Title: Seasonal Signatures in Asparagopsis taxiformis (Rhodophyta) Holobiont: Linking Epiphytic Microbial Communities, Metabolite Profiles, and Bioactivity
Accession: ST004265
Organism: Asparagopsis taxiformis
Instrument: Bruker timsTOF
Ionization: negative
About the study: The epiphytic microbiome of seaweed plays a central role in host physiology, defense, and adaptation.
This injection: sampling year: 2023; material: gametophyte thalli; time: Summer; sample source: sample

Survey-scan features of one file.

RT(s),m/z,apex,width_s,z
239,246.9298,1.2e3,8,-
240,144.9755,2.1e3,85,-
241,372.8229,1.4e3,25,-
242,100.9858,2.5e3,146,-
246,306.8976,2.2e3,153,-
247,500.8153,1.8e3,81,-
248,440.8606,1.6e3,73,-
251,386.8547,1.9e3,23,-
251,408.7227,1.6e3,13,-
252,291.8961,1.6e3,24,-
252,404.7269,1.6e3,14,-
253,406.7246,2.9e3,22,-
254,434.8438,2.1e3,100,-
256,394.8512,4.1e3,130,-
257,420.1878,2.7e3,10,-
260,244.9065,1.5e3,9,-
260,309.8233,1.3e3,10,-
261,312.9145,2.7e3,187,-
262,400.8681,3.5e3,93,-
263,310.8779,1.4e3,36,-
263,204.9710,1.3e3,19,-
265,194.9061,2.5e3,127,-
271,508.5884,3.0e3,15,-
272,510.5869,3.0e3,13,-
272,244.9058,1.6e3,8,-
273,347.1248,3.5e3,21,-
273,506.5908,1.6e3,9,-
273,512.5847,1.4e3,5,-
277,440.6623,1.6e3,8,-
278,144.0453,3.8e3,12,-
280,294.9042,4.3e3,186,-
280,350.8702,1.4e3,19,-
282,143.1077,1.7e3,9,-
282,204.9708,1.2e3,7,-
285,317.1146,1.3e3,10,-
286,380.7142,2.5e3,29,-
287,264.1585,1.5e3,5,-
288,238.8854,1.5e3,9,-
291,136.0404,2.9e3,13,-
291,209.1547,1.7e3,7,-
291,255.2330,1.4e3,45,-
292,354.8278,2.0e3,6,-
293,253.1448,1.6e3,6,-
294,315.0991,1.8e3,13,-
297,156.0668,1.5e3,6,-
302,456.6740,1.6e3,5,-
303,533.2243,3.9e3,7,-
303,349.2024,2.6e3,46,-
303,402.8330,2.3e3,5,-
303,458.6729,2.0e3,8,-
304,154.1235,3.2e3,7,-
305,365.1970,1.6e3,29,-
306,204.9134,2.3e3,211,-
306,363.1571,2.0e3,6,-
308,238.8857,1.9e3,6,-
309,370.7740,3.1e3,8,-
309,368.7762,3.1e3,8,-
309,299.0445,2.1e3,29,-
309,504.6622,2.1e3,5,-
310,218.8315,1.3e3,7,-
311,160.9463,4.4e3,9,-
311,252.8914,4.3e3,8,-
311,202.8989,3.9e3,9,-
311,146.9492,2.8e3,8,-
311,127.0038,2.6e3,12,-
311,274.7942,2.0e3,6,-
311,238.7543,1.9e3,5,-
311,240.7519,1.7e3,7,-
313,184.8231,1.1e3,10,-
317,408.7208,4.2e3,6,-
317,508.5727,1.9e3,5,-
318,221.0673,3.5e3,32,-
318,275.9157,2.0e3,4,-
318,458.6733,1.8e3,4,-
318,498.5830,1.8e3,4,-
319,333.1457,3.8e3,10,-
319,315.1352,3.5e3,14,-
319,301.0523,1.6e3,18,-
319,309.8236,1.0e3,8,-
321,219.0699,3.5e3,12,-
322,393.0240,4.1e3,19,-
322,452.6401,4.0e3,7,-
322,331.1302,3.2e3,12,-
322,444.6481,2.4e3,6,-
322,265.1118,1.8e3,9,-
322,381.2287,1.7e3,8,-
322,561.2558,1.6e3,6,-
322,341.2346,1.5e3,8,-
323,261.0600,3.0e3,32,-
323,538.5458,2.8e3,5,-
323,540.5436,2.3e3,6,-
323,367.2124,1.2e3,15,-
324,191.1075,2.2e3,5,-
326,480.1745,2.3e3,5,-
326,546.1125,2.1e3,7,-
326,227.1289,1.5e3,6,-
328,220.1474,3.6e3,7,-
328,311.1865,2.5e3,7,-
330,642.5086,2.3e3,5,-
330,351.2170,1.9e3,24,-
330,182.9888,1.4e3,18,-
331,164.0716,3.2e3,11,-
331,227.0930,1.8e3,7,-
333,312.8228,1.4e3,35,-
334,305.1762,2.5e3,9,-
334,222.0886,1.6e3,8,-
334,253.0960,1.5e3,4,-
334,141.0560,1.5e3,4,-
335,452.6627,1.8e3,5,-
335,705.2987,1.6e3,4,-
337,144.9649,1.7e3,72,-
337,347.1866,1.4e3,11,-
338,214.8353,1.4e3,11,-
340,260.1426,2.1e3,6,-
341,225.1137,2.7e3,7,-
341,155.1077,1.8e3,5,-
342,195.1392,4.4e3,7,-
342,239.1291,3.4e3,8,-
342,375.1023,2.5e3,9,-
342,542.6938,2.0e3,5,-
343,530.5739,3.6e3,7,-
343,548.6704,2.3e3,10,-
343,250.7538,1.7e3,8,-
344,532.5711,3.4e3,7,-
344,327.1354,2.3e3,6,-
344,546.6723,2.1e3,11,-
344,161.1004,2.0e3,29,-
344,252.7518,1.8e3,6,-
344,184.8225,1.1e3,7,-
345,540.5802,3.7e3,8,-
345,230.8113,2.0e3,124,-
345,542.5784,1.9e3,7,-
345,156.9433,1.5e3,20,-
347,538.5821,2.7e3,8,-
347,474.8263,1.7e3,4,-
348,468.6580,3.1e3,6,-
348,466.6593,2.2e3,6,-
349,300.0914,4.5e3,6,-
349,470.6554,2.2e3,6,-
349,309.2073,1.8e3,17,-
350,431.0473,3.0e3,6,-
350,140.9782,2.6e3,215,-
350,207.1030,1.6e3,4,-
350,305.1761,1.4e3,4,-
353,393.2759,1.8e3,6,-
353,367.2492,1.7e3,7,-
354,223.9543,2.1e3,4,-
355,576.5968,3.9e3,7,-
355,582.5904,3.9e3,7,-
355,315.1970,2.1e3,19,-
357,275.0938,2.2e3,7,-
357,165.1289,1.4e3,4,-
358,369.2654,1.3e3,10,-
358,381.0576,1.2e3,7,-
360,375.1563,1.4e3,4,-
361,239.1293,2.5e3,6,-
362,626.5804,3.5e3,11,-
362,255.1602,2.8e3,9,-
362,624.5828,2.5e3,9,-
362,628.5792,2.4e3,10,-
362,255.2329,1.3e3,15,-
363,366.7202,3.5e3,6,-
365,524.5569,3.9e3,6,-
365,368.7182,3.9e3,6,-
366,397.2592,3.1e3,10,-
366,218.9311,2.4e3,5,-
366,371.2802,1.3e3,8,-
367,311.2232,3.9e3,15,-
367,277.1091,1.8e3,5,-
367,209.1547,1.4e3,7,-
367,313.2380,1.3e3,5,-
368,211.1707,3.2e3,6,-
372,265.1811,4.0e3,11,-
373,363.2178,4.5e3,9,-
373,165.1286,4.1e3,9,-
373,566.5084,3.1e3,5,-
373,381.2286,3.1e3,6,-
373,325.2023,3.1e3,6,-
373,183.0661,1.7e3,6,-
374,331.1916,4.3e3,9,-
374,441.2490,3.1e3,6,-
374,180.8271,1.6e3,43,-
376,349.2019,2.0e3,9,-
377,352.2130,3.5e3,6,-
378,313.1811,4.0e3,7,-
378,283.0782,3.1e3,8,-
378,249.1497,2.4e3,6,-
379,248.7561,2.0e3,11,-
379,254.7498,1.7e3,10,-
379,431.7370,1.3e3,6,-
380,520.5531,4.2e3,7,-
380,182.8251,2.6e3,123,-
381,239.0601,3.9e3,5,-
381,313.2388,1.5e3,15,-
383,742.5240,2.0e3,4,-
383,309.2076,1.7e3,5,-
383,312.8228,1.3e3,18,-
383,244.9063,1.2e3,16,-
383,397.2597,1.2e3,8,-
385,335.2231,3.0e3,23,-
